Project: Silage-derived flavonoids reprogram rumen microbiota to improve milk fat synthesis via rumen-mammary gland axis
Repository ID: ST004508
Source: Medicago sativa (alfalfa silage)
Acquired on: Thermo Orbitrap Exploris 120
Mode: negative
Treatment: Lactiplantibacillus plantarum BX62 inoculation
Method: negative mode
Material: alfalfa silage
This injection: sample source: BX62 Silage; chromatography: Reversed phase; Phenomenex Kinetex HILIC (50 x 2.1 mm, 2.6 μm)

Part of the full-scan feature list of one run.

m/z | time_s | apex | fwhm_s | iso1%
587.3090 | 258 | 1.2e6 | 5 | -
786.4273 | 258 | 3.5e6 | 4 | 90
351.2290 | 258 | 2.2e6 | 3 | 26
104.8362 | 258 | 1.3e6 | 2 | -
297.1332 | 258 | 1.4e6 | 4 | -
1001.5288 | 259 | 5.6e6 | 7 | 57
978.0193 | 259 | 4.4e6 | 5 | 30
293.1746 | 259 | 4.4e6 | 3 | 17
278.9147 | 259 | 1.5e6 | 6 | -
477.1779 | 259 | 1.0e6 | 8 | -
463.2321 | 259 | 3.1e6 | 5 | -
375.1645 | 259 | 2.4e6 | 4 | 17
529.2292 | 259 | 1.6e6 | 5 | -
583.2774 | 259 | 1.3e6 | 7 | -
301.2008 | 259 | 1.2e6 | 5 | -
365.2317 | 259 | 1.0e6 | 4 | -
267.1591 | 259 | 2.5e6 | 3 | -
1031.5432 | 260 | 5.6e6 | 8 | 55
1004.5018 | 260 | 5.5e6 | 8 | 55
279.1953 | 260 | 5.3e6 | 4 | 21
1043.4963 | 260 | 3.1e6 | 9 | -
559.2772 | 260 | 2.2e6 | 6 | 41
104.8363 | 260 | 1.8e6 | 5 | -
811.4461 | 260 | 1.6e6 | 7 | -
431.2421 | 260 | 1.1e6 | 3 | -
837.4428 | 260 | 1.0e6 | 8 | -
104.7248 | 260 | 6.5e6 | 7 | -
1041.4868 | 260 | 4.4e6 | 12 | -
491.2637 | 260 | 1.4e6 | 2 | -
108.6109 | 260 | 1.3e6 | 7 | -
942.6104 | 260 | 1.0e6 | 6 | -
409.1993 | 261 | 2.5e6 | 14 | 21
255.1954 | 261 | 2.4e6 | 4 | 12
282.0760 | 261 | 1.3e6 | 5 | -
591.2531 | 261 | 2.4e6 | 5 | 59
349.1276 | 261 | 1.6e6 | 5 | -
496.2527 | 261 | 1.2e6 | 3 | -
211.1330 | 261 | 1.0e6 | 3 | -
1042.4901 | 261 | 2.6e6 | 13 | -
733.3778 | 261 | 1.1e6 | 6 | -
999.5103 | 261 | 1.1e6 | 9 | -
1003.5333 | 261 | 1.1e6 | 7 | -
1014.4866 | 261 | 9.9e5 | 6 | 56
585.2933 | 262 | 3.7e6 | 10 | 31
541.1940 | 262 | 1.5e6 | 6 | 25
263.0583 | 262 | 1.5e6 | 7 | -
621.4347 | 262 | 1.4e6 | 3 | 34
1011.4717 | 262 | 9.8e5 | 6 | -
424.3052 | 262 | 4.4e6 | 4 | 24
422.2894 | 262 | 3.4e6 | 5 | -
1044.0418 | 262 | 3.0e6 | 5 | -
474.2609 | 262 | 1.9e6 | 15 | -
513.3701 | 262 | 1.5e6 | 3 | 34
942.0081 | 262 | 1.1e6 | 4 | -
537.4141 | 263 | 6.4e6 | 3 | 38
345.1821 | 263 | 5.0e6 | 4 | 19
372.2009 | 263 | 1.3e6 | 4 | -
1079.5161 | 263 | 1.3e6 | 6 | 70
1013.4856 | 263 | 1.3e6 | 7 | -
581.2857 | 263 | 1.0e6 | 11 | -
339.1797 | 263 | 1.0e6 | 3 | -
1023.5109 | 263 | 1.4e6 | 7 | -
381.2627 | 263 | 1.2e6 | 6 | -
1043.5432 | 263 | 7.1e6 | 6 | 71
1058.0015 | 263 | 6.0e6 | 7 | 77
289.1797 | 263 | 5.0e6 | 3 | 18
506.2416 | 263 | 3.4e6 | 9 | 54
269.1746 | 263 | 2.1e6 | 4 | 20
288.2249 | 263 | 2.0e6 | 6 | -
373.1487 | 263 | 1.7e6 | 9 | -
616.2531 | 264 | 8.2e6 | 7 | 73
277.1797 | 264 | 3.9e6 | 3 | 19
339.2161 | 264 | 2.3e6 | 3 | 18
341.2319 | 264 | 1.7e6 | 5 | 24
104.6109 | 264 | 1.7e6 | 10 | -
353.1589 | 264 | 1.6e6 | 6 | -
422.2529 | 264 | 1.3e6 | 4 | 24
1045.0421 | 264 | 1.1e6 | 5 | -
579.2504 | 264 | 1.0e6 | 7 | 60
397.2576 | 264 | 4.0e6 | 8 | 26
941.4405 | 264 | 1.9e6 | 2 | -
141.0161 | 265 | 1.2e6 | 6 | -
243.1954 | 265 | 2.1e6 | 3 | -
233.1536 | 265 | 3.0e6 | 2 | 15
350.2317 | 265 | 2.6e6 | 5 | -
378.2478 | 265 | 2.5e6 | 3 | -
631.5128 | 265 | 1.4e6 | 2 | 47
976.5105 | 265 | 1.1e6 | 3 | 105
247.1694 | 265 | 1.1e6 | 2 | -
414.2737 | 265 | 1.1e6 | 3 | -
364.2475 | 265 | 1.1e6 | 5 | -
371.1144 | 266 | 4.9e6 | 7 | -
306.2057 | 266 | 2.7e6 | 7 | 23
327.1719 | 266 | 5.5e6 | 5 | 22
456.2739 | 266 | 3.8e6 | 6 | 36
215.1642 | 266 | 3.4e6 | 3 | -
1011.5185 | 266 | 1.9e6 | 5 | 68
795.5385 | 266 | 1.8e6 | 3 | 62
535.3983 | 267 | 2.9e6 | 4 | 30
394.2581 | 267 | 2.8e6 | 5 | -
609.4701 | 267 | 2.5e6 | 3 | 46
607.4554 | 267 | 1.1e6 | 3 | 46
447.2370 | 267 | 3.7e6 | 3 | -
426.3209 | 267 | 3.4e6 | 3 | 29
564.2489 | 267 | 2.1e6 | 11 | 55
733.3507 | 267 | 1.7e6 | 3 | 89
359.2050 | 267 | 1.4e6 | 3 | -
405.2243 | 267 | 1.3e6 | 5 | -
449.2531 | 267 | 1.2e6 | 3 | -
813.4600 | 267 | 1.2e6 | 4 | -
509.3826 | 267 | 1.2e6 | 3 | -
583.3981 | 267 | 1.1e6 | 3 | -
511.3544 | 267 | 1.0e6 | 4 | -
565.4450 | 267 | 1.0e6 | 3 | -
769.5955 | 267 | 9.8e5 | 3 | 54
383.2420 | 268 | 6.6e6 | 4 | 24
356.2060 | 268 | 3.1e6 | 4 | 22
337.2371 | 268 | 2.6e6 | 4 | 18
381.2262 | 268 | 2.6e6 | 5 | 24
73.3035 | 268 | 2.4e6 | 3 | -
330.0687 | 268 | 1.7e6 | 7 | -
623.2488 | 268 | 1.6e6 | 3 | 38
515.2506 | 268 | 1.4e6 | 7 | -
378.1871 | 268 | 1.2e6 | 3 | -
473.2734 | 268 | 1.2e6 | 3 | -
393.1357 | 268 | 3.8e6 | 3 | 30
458.2898 | 268 | 2.8e6 | 5 | 39
339.2527 | 268 | 2.7e6 | 3 | -
639.4448 | 268 | 1.5e6 | 8 | -
351.1685 | 268 | 1.4e6 | 4 | -
487.2880 | 268 | 1.3e6 | 4 | 49
464.2353 | 268 | 1.2e6 | 7 | -
537.3414 | 268 | 1.1e6 | 9 | 48
479.1937 | 269 | 4.7e6 | 13 | -
375.2132 | 269 | 2.8e6 | 5 | -
625.4078 | 269 | 2.2e6 | 2 | 40
637.4294 | 269 | 2.1e6 | 12 | -
601.4083 | 269 | 1.7e6 | 3 | 35
559.3247 | 269 | 1.3e6 | 4 | 37
463.1967 | 269 | 1.3e6 | 5 | -
407.2787 | 269 | 1.2e6 | 3 | -
433.2343 | 269 | 1.2e6 | 8 | -
133.0136 | 269 | 1.2e6 | 42 | -
171.1017 | 269 | 1.0e6 | 4 | -
379.2478 | 269 | 9.9e5 | 7 | -
463.2318 | 269 | 4.2e6 | 7 | -
619.4192 | 269 | 4.1e6 | 3 | 42
897.4822 | 269 | 3.0e6 | 4 | -
1089.6689 | 269 | 2.3e6 | 3 | 68
331.2468 | 269 | 2.0e6 | 4 | -
382.2948 | 269 | 1.8e6 | 3 | -
411.2736 | 269 | 1.6e6 | 5 | -
331.1167 | 269 | 1.4e6 | 7 | -
399.2374 | 269 | 9.8e5 | 3 | -
88.3843 | 270 | 2.0e6 | 2 | -
341.1954 | 270 | 1.0e6 | 7 | -
405.2630 | 270 | 4.5e6 | 3 | 24
183.1382 | 270 | 1.7e6 | 4 | -
480.1971 | 270 | 1.3e6 | 12 | -
372.2013 | 270 | 1.1e6 | 4 | -
448.2375 | 270 | 4.1e6 | 5 | 51
281.2114 | 270 | 2.0e6 | 6 | -
409.2693 | 270 | 1.9e6 | 4 | 23
898.4854 | 270 | 1.5e6 | 4 | -
357.2635 | 270 | 1.5e6 | 5 | -
387.2731 | 270 | 1.4e6 | 3 | -
279.1955 | 270 | 1.3e6 | 4 | -
1043.5466 | 270 | 1.2e6 | 6 | 84
271.1902 | 270 | 1.1e6 | 3 | -
393.1205 | 270 | 1.0e6 | 14 | -
355.2473 | 271 | 2.9e6 | 3 | 22
189.2512 | 271 | 2.2e6 | 2 | -
1039.5344 | 271 | 1.2e6 | 6 | 90
325.0338 | 271 | 1.1e6 | 8 | -
831.4272 | 271 | 2.4e6 | 4 | 48
88.4960 | 271 | 1.2e6 | 5 | -
521.2660 | 272 | 5.7e6 | 4 | 24
88.3845 | 272 | 3.1e6 | 3 | -
393.2265 | 272 | 1.7e6 | 3 | 34
919.9967 | 272 | 1.0e6 | 6 | -
460.3061 | 272 | 1.7e6 | 4 | 33
356.2787 | 272 | 1.5e6 | 2 | -
171.1382 | 272 | 6.6e6 | 3 | 11
1037.5280 | 272 | 5.8e6 | 6 | 63
1055.5391 | 272 | 2.0e6 | 4 | 104
605.4396 | 272 | 1.8e6 | 2 | 42
390.2629 | 272 | 1.4e6 | 4 | 32
1091.6838 | 273 | 3.3e6 | 3 | 63
358.2219 | 273 | 2.0e6 | 4 | 20
385.2576 | 273 | 6.2e6 | 4 | 28
185.1173 | 273 | 4.9e6 | 3 | 10
613.4424 | 273 | 4.2e6 | 4 | 41
809.4294 | 273 | 2.7e6 | 5 | 58
73.8074 | 273 | 2.5e6 | 3 | -
377.2293 | 273 | 2.0e6 | 8 | 28
611.4865 | 273 | 2.0e6 | 2 | 36
563.2496 | 273 | 1.9e6 | 14 | -
408.2370 | 273 | 1.5e6 | 5 | 25
489.3041 | 273 | 1.4e6 | 4 | -
645.3620 | 274 | 1.7e6 | 6 | 41
475.2880 | 274 | 1.3e6 | 4 | -
131.0707 | 274 | 1.2e6 | 14 | -
445.1849 | 274 | 1.0e6 | 6 | -
352.2473 | 274 | 3.2e6 | 4 | -
881.4138 | 274 | 2.1e6 | 4 | 51
424.2682 | 274 | 1.9e6 | 4 | 21
366.2635 | 274 | 1.4e6 | 4 | 29
241.1799 | 275 | 2.1e6 | 3 | -
399.2732 | 275 | 2.0e6 | 3 | 20
413.2893 | 275 | 1.6e6 | 4 | 23
479.2893 | 275 | 1.1e6 | 4 | 45
341.2687 | 275 | 1.1e6 | 4 | -
396.2725 | 275 | 3.5e6 | 4 | 25
1103.5146 | 275 | 3.5e6 | 6 | 61
283.2268 | 275 | 3.2e6 | 4 | 24
1070.5469 | 275 | 1.4e6 | 6 | -
372.2732 | 275 | 1.2e6 | 7 | -
233.0841 | 275 | 1.4e6 | 7 | -
405.2629 | 276 | 2.6e6 | 3 | 21
600.2395 | 276 | 1.5e6 | 17 | 58
221.1536 | 276 | 1.0e6 | 4 | -
417.2394 | 277 | 5.4e6 | 4 | 21
395.2410 | 277 | 5.2e6 | 3 | 26
444.2578 | 277 | 2.6e6 | 4 | 25
362.2446 | 277 | 1.7e6 | 4 | -
331.1853 | 277 | 1.5e6 | 5 | 28
199.1328 | 277 | 1.1e6 | 5 | -
909.4815 | 277 | 5.6e6 | 5 | 51
607.4553 | 277 | 5.5e6 | 3 | 43
347.1976 | 277 | 4.9e6 | 4 | 25
401.2887 | 277 | 3.7e6 | 3 | 25
367.2469 | 277 | 1.8e6 | 4 | 28
355.2842 | 277 | 1.4e6 | 3 | -
404.2783 | 277 | 3.5e6 | 3 | 29
386.2895 | 277 | 1.2e6 | 4 | -
269.2109 | 278 | 3.1e6 | 6 | 16
277.2158 | 278 | 2.8e6 | 8 | -
925.5161 | 278 | 2.0e6 | 6 | 50
557.4394 | 278 | 1.1e6 | 4 | 39
567.4605 | 278 | 2.4e6 | 4 | 38
383.2789 | 278 | 2.2e6 | 3 | 25
411.1315 | 278 | 1.6e6 | 2 | -
429.1424 | 278 | 1.4e6 | 2 | -
395.2778 | 279 | 4.9e6 | 3 | -
941.5000 | 279 | 4.7e6 | 6 | -
469.2899 | 279 | 2.4e6 | 4 | 30
250.1439 | 279 | 2.0e6 | 3 | -
299.2210 | 279 | 1.6e6 | 3 | -
141.0160 | 279 | 1.1e6 | 5 | -
307.2027 | 279 | 1.1e6 | 3 | -
434.2213 | 279 | 1.0e6 | 4 | 67
975.4679 | 279 | 3.5e6 | 4 | 48
283.2631 | 280 | 3.4e6 | 126 | -
357.2637 | 280 | 1.2e6 | 6 | -
197.1538 | 280 | 1.1e6 | 2 | -
422.2897 | 280 | 2.8e6 | 4 | 29
621.2322 | 280 | 2.0e6 | 3 | 38
442.2612 | 280 | 1.5e6 | 5 | -
693.3462 | 280 | 1.3e6 | 6 | -
431.2422 | 280 | 1.1e6 | 5 | -
191.0188 | 281 | 1.5e6 | 47 | -
609.4697 | 281 | 1.3e6 | 4 | -
403.2504 | 281 | 7.8e6 | 3 | 19
459.2731 | 281 | 2.0e6 | 4 | -
415.1630 | 281 | 1.8e6 | 8 | -
919.4805 | 281 | 1.5e6 | 2 | -
435.2500 | 281 | 1.2e6 | 4 | -
360.2368 | 281 | 4.7e6 | 4 | -
301.0342 | 281 | 3.9e6 | 3 | 13
254.0373 | 281 | 1.5e6 | 5 | -
298.2163 | 281 | 1.5e6 | 4 | -
617.4030 | 281 | 1.5e6 | 7 | -
279.2317 | 281 | 1.4e6 | 19 | -
423.2736 | 281 | 1.4e6 | 5 | -
481.2373 | 281 | 1.2e6 | 3 | -
475.1224 | 281 | 1.0e6 | 3 | -
435.2719 | 281 | 9.9e5 | 3 | -
619.4185 | 282 | 3.2e6 | 7 | 43
621.4345 | 282 | 3.1e6 | 11 | 48
491.3194 | 282 | 2.7e6 | 4 | 31
379.2832 | 282 | 2.4e6 | 5 | -
569.4758 | 282 | 2.2e6 | 4 | 33
523.3618 | 282 | 1.8e6 | 6 | 38
319.2253 | 282 | 1.8e6 | 3 | -
477.3051 | 282 | 1.7e6 | 4 | -
392.2782 | 282 | 1.5e6 | 2 | -
619.4881 | 282 | 1.4e6 | 2 | 43
441.2625 | 282 | 1.2e6 | 3 | -
355.2000 | 282 | 1.2e6 | 4 | -
519.3307 | 282 | 1.1e6 | 4 | -
473.1209 | 282 | 1.1e6 | 2 | -
507.3299 | 282 | 1.0e6 | 4 | -
637.2276 | 282 | 1.0e6 | 2 | -
185.1538 | 282 | 6.6e6 | 3 | 15
74.3113 | 282 | 4.4e6 | 3 | -
275.1999 | 282 | 4.2e6 | 4 | 22
379.2457 | 282 | 2.8e6 | 6 | -
481.3040 | 282 | 2.2e6 | 3 | 36
623.4499 | 282 | 2.2e6 | 7 | 39
481.2095 | 282 | 2.2e6 | 8 | -
507.3675 | 282 | 2.2e6 | 3 | 26
339.1987 | 282 | 1.9e6 | 19 | -
370.2579 | 282 | 1.8e6 | 3 | -
415.3050 | 282 | 1.6e6 | 4 | -
675.3356 | 282 | 1.5e6 | 12 | -
337.2371 | 282 | 1.5e6 | 3 | -
74.3099 | 282 | 1.3e6 | 4 | -
385.2941 | 282 | 1.3e6 | 2 | -
495.1888 | 282 | 1.1e6 | 3 | -
459.2937 | 282 | 1.1e6 | 4 | -
465.2472 | 282 | 1.1e6 | 10 | -
315.2526 | 283 | 2.6e6 | 4 | -
735.3674 | 283 | 1.1e6 | 4 | -
461.3088 | 283 | 1.1e6 | 5 | -
647.3771 | 283 | 2.0e6 | 7 | -
185.1172 | 283 | 1.3e6 | 3 | -
412.2883 | 283 | 1.0e6 | 5 | -
903.4876 | 283 | 4.2e6 | 3 | 60
640.5129 | 283 | 3.1e6 | 3 | 46
460.3050 | 284 | 2.8e6 | 5 | -
438.2631 | 284 | 2.6e6 | 4 | 40
931.6474 | 284 | 1.6e6 | 4 | 69
380.2357 | 284 | 1.3e6 | 3 | -
397.2576 | 284 | 7.0e6 | 4 | 25
378.2396 | 284 | 4.9e6 | 3 | -
411.2848 | 284 | 4.3e6 | 5 | -
405.2585 | 284 | 1.5e6 | 3 | -
508.2351 | 284 | 1.5e6 | 4 | 27
654.5289 | 284 | 1.4e6 | 2 | -
668.2333 | 284 | 1.4e6 | 5 | 35
335.1489 | 284 | 1.3e6 | 10 | -
637.4289 | 284 | 1.2e6 | 8 | -
471.3060 | 285 | 4.4e6 | 4 | 27
392.2555 | 285 | 3.2e6 | 3 | 26
444.2860 | 285 | 2.7e6 | 4 | 33
641.2154 | 285 | 1.9e6 | 6 | 43
583.4920 | 285 | 1.3e6 | 2 | 34
419.2747 | 285 | 1.3e6 | 3 | 37
368.2787 | 285 | 3.2e6 | 4 | 26
369.2629 | 285 | 2.8e6 | 4 | -
618.5073 | 285 | 1.8e6 | 2 | 42
466.2788 | 285 | 1.4e6 | 4 | 29
392.2912 | 285 | 1.1e6 | 3 | -
449.2849 | 285 | 1.8e6 | 3 | 26
611.4873 | 285 | 1.1e6 | 5 | -
588.4745 | 285 | 1.0e6 | 15 | -
380.2787 | 286 | 7.9e6 | 3 | 24
422.2661 | 286 | 4.3e6 | 3 | 23
779.4190 | 286 | 2.5e6 | 6 | 50
299.2212 | 286 | 1.5e6 | 3 | -
403.3045 | 286 | 1.3e6 | 3 | -
473.2903 | 286 | 1.3e6 | 3 | 30
383.2535 | 286 | 1.3e6 | 2 | -
343.2838 | 286 | 1.2e6 | 4 | -
503.2748 | 286 | 1.1e6 | 4 | -
921.4818 | 286 | 3.5e6 | 7 | 47
669.3752 | 286 | 1.5e6 | 5 | -
365.2317 | 287 | 5.4e6 | 4 | 23
443.2785 | 287 | 3.0e6 | 3 | -
517.3880 | 287 | 2.2e6 | 3 | 35
349.2134 | 287 | 1.8e6 | 4 | 21
456.2740 | 287 | 1.7e6 | 4 | 30
509.3827 | 287 | 9.8e5 | 11 | 37
461.2889 | 287 | 2.4e6 | 4 | 27
410.2530 | 287 | 2.4e6 | 6 | 25
253.1062 | 287 | 1.7e6 | 8 | -
445.3669 | 287 | 1.5e6 | 6 | -
417.2589 | 287 | 1.3e6 | 4 | -
75.2620 | 287 | 1.2e6 | 2 | -
616.2530 | 287 | 1.2e6 | 8 | 73
637.4770 | 287 | 1.1e6 | 7 | 42
307.2265 | 287 | 1.0e6 | 4 | -
426.2842 | 288 | 4.2e6 | 5 | 25
610.4582 | 288 | 2.1e6 | 8 | 40
277.2161 | 288 | 2.4e6 | 6 | 19
663.3723 | 288 | 1.6e6 | 8 | 37
373.2133 | 288 | 1.2e6 | 2 | -
362.2682 | 289 | 3.4e6 | 3 | 22
793.4360 | 289 | 2.2e6 | 6 | 46
398.2452 | 289 | 2.0e6 | 3 | 27
694.3235 | 289 | 1.1e6 | 3 | 42
365.2681 | 289 | 7.6e6 | 3 | 26
323.2579 | 289 | 2.5e6 | 4 | 23
301.1647 | 289 | 2.2e6 | 3 | -
401.2448 | 289 | 1.1e6 | 3 | 25
361.1857 | 289 | 1.6e6 | 3 | -
841.4831 | 289 | 1.4e6 | 3 | 44
459.3064 | 290 | 2.3e6 | 4 | -
321.2420 | 290 | 1.7e6 | 4 | 25
374.2452 | 290 | 1.3e6 | 3 | 28
396.9185 | 290 | 1.0e6 | 8 | -
398.2895 | 290 | 7.6e6 | 5 | 25
603.4244 | 290 | 5.8e6 | 8 | 37
468.2947 | 290 | 2.6e6 | 6 | 22
291.1956 | 290 | 2.2e6 | 6 | -
311.2579 | 290 | 1.7e6 | 3 | 20
404.2559 | 290 | 1.3e6 | 3 | 27
432.2874 | 290 | 1.3e6 | 4 | -
639.4017 | 290 | 1.0e6 | 7 | -
387.2291 | 291 | 8.1e6 | 2 | 24
